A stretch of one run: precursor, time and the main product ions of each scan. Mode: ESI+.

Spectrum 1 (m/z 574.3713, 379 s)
88.046 <0.084>;
143.104 <0.078>;
149.023 <1.000>;
150.027 <0.114>;
167.029 <0.084>;
191.144 <0.078>;
205.085 <0.299>;
206.087 <0.097>;
214.179 <0.081>;
225.035 <0.081>;
227.129 <0.107>;
279.161 <0.542>;
280.159 <0.136>;
295.228 <0.185>;
301.142 <0.140>;
355.342 <0.110>;
369.228 <0.104>;
371.248 <0.094>;
415.228 <0.104>;
443.213 <0.078>;
541.335 <0.117>;
557.314 <0.114>

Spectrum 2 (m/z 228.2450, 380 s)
95.972 <0.475>;
135.946 <0.475>;
142.973 <0.525>;
145.930 <0.450>;
146.929 <0.475>;
151.067 <0.525>;
163.149 <0.550>;
163.939 <1.000>;
181.951 <0.475>;
186.962 <0.375>;
191.136 <0.525>;
191.174 <0.450>;
205.026 <0.625>

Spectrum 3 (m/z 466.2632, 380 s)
115.049 <0.065>;
146.094 <0.068>;
191.097 <0.075>;
196.004 <0.078>;
198.131 <0.068>;
226.927 <0.068>;
227.196 <0.140>;
259.176 <0.065>;
278.022 <0.082>;
279.001 <0.065>;
283.179 <0.061>;
332.903 <0.072>;
360.167 <0.065>;
380.191 <0.113>;
385.293 <1.000>;
386.295 <0.181>;
403.326 <0.072>;
413.313 <0.068>;
419.170 <0.065>;
442.187 <0.126>;
449.350 <0.061>;
451.360 <0.089>

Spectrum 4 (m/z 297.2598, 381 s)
95.087 <0.139>;
109.102 <0.238>;
121.101 <0.110>;
123.119 <0.212>;
137.096 <0.095>;
153.128 <0.223>;
155.142 <0.297>;
161.128 <0.106>;
169.122 <1.000>;
170.126 <0.183>;
193.158 <0.117>;
197.153 <0.135>;
239.232 <0.121>;
243.208 <0.114>;
251.233 <0.216>;
257.247 <0.648>;
261.221 <0.256>;
275.253 <0.128>;
276.265 <0.117>;
277.214 <0.150>;
279.229 <0.667>;
280.237 <0.201>

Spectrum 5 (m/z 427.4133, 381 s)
252.915 <0.023>;
323.142 <0.022>;
324.326 <1.000>;
325.330 <0.175>;
326.334 <0.034>

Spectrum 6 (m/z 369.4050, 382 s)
91.054 <0.272>;
104.060 <0.259>;
137.061 <0.247>;
139.110 <0.235>;
161.133 <0.284>;
185.020 <0.247>;
185.134 <0.272>;
199.044 <0.235>;
208.962 <0.235>;
227.128 <0.506>;
228.131 <0.272>;
298.852 <0.346>;
324.322 <1.000>;
325.327 <0.173>;
327.201 <0.840>;
328.208 <0.296>;
333.148 <0.210>;
345.204 <0.827>;
346.209 <0.222>;
347.015 <0.235>;
351.247 <0.247>;
367.145 <0.420>

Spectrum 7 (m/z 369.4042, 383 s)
91.054 <0.152>;
158.099 <0.144>;
175.150 <0.167>;
227.056 <0.159>;
227.124 <0.227>;
245.137 <0.159>;
269.796 <0.167>;
279.097 <0.182>;
323.267 <0.144>;
324.265 <0.159>;
324.326 <1.000>;
325.332 <0.242>;
327.204 <0.364>;
328.199 <0.242>;
345.209 <0.197>;
346.211 <0.114>;
367.150 <0.273>;
367.271 <0.129>

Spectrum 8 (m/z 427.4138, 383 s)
131.085 <0.059>;
137.119 <0.045>;
148.975 <0.054>;
157.103 <0.045>;
215.088 <0.049>;
220.073 <0.047>;
233.120 <0.045>;
247.084 <0.045>;
268.984 <0.049>;
285.242 <0.045>;
301.256 <0.049>;
324.325 <1.000>;
325.332 <0.278>;
326.329 <0.085>;
367.242 <0.045>;
389.248 <0.059>;
407.336 <0.054>

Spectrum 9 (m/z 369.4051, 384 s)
116.077 <0.234>;
121.059 <0.164>;
121.099 <0.141>;
124.120 <0.195>;
163.057 <0.164>;
169.013 <0.180>;
177.015 <0.164>;
189.126 <0.164>;
227.130 <0.297>;
228.125 <0.117>;
245.069 <0.180>;
324.327 <0.773>;
325.322 <0.328>;
327.201 <0.656>;
338.217 <0.164>;
345.212 <0.187>;
355.110 <1.000>;
367.139 <0.641>;
367.300 <0.148>

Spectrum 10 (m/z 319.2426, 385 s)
95.086 <0.190>;
97.099 <0.198>;
110.974 <0.174>;
125.095 <0.413>;
139.112 <0.198>;
153.129 <0.165>;
163.149 <0.174>;
169.158 <0.207>;
171.136 <0.174>;
177.160 <0.190>;
185.153 <0.182>;
186.155 <0.190>;
191.179 <0.231>;
205.204 <0.207>;
211.205 <0.198>;
214.083 <0.207>;
247.241 <0.463>;
249.257 <0.174>;
265.252 <1.000>;
266.254 <0.231>;
283.263 <0.711>;
285.243 <0.240>

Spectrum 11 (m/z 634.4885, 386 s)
99.056 <0.205>;
119.038 <0.188>;
121.064 <0.197>;
121.101 <0.197>;
124.080 <0.239>;
132.089 <0.197>;
133.084 <0.188>;
163.078 <0.197>;
177.113 <0.359>;
237.212 <0.231>;
249.176 <0.222>;
273.156 <0.274>;
317.247 <0.239>;
319.225 <0.393>;
321.243 <0.197>;
323.262 <0.274>;
337.106 <0.539>;
337.236 <1.000>;
339.157 <0.274>;
617.423 <0.735>;
618.425 <0.530>;
619.428 <0.419>

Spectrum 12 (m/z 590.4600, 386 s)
97.067 <0.151>;
117.092 <0.182>;
119.084 <0.197>;
131.083 <0.167>;
132.094 <0.167>;
138.979 <0.159>;
177.110 <0.341>;
199.064 <0.159>;
215.114 <0.182>;
221.151 <0.273>;
225.023 <0.182>;
253.190 <0.220>;
256.160 <0.167>;
291.235 <0.258>;
336.260 <0.204>;
359.224 <0.174>;
378.239 <0.167>;
447.257 <0.333>;
448.273 <0.212>;
553.493 <0.159>;
573.395 <1.000>;
574.399 <0.455>

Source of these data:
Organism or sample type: Homo sapiens
MS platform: maXis
Study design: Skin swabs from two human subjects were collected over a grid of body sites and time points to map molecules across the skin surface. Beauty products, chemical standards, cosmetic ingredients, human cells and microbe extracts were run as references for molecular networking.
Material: skin swab
Dataset: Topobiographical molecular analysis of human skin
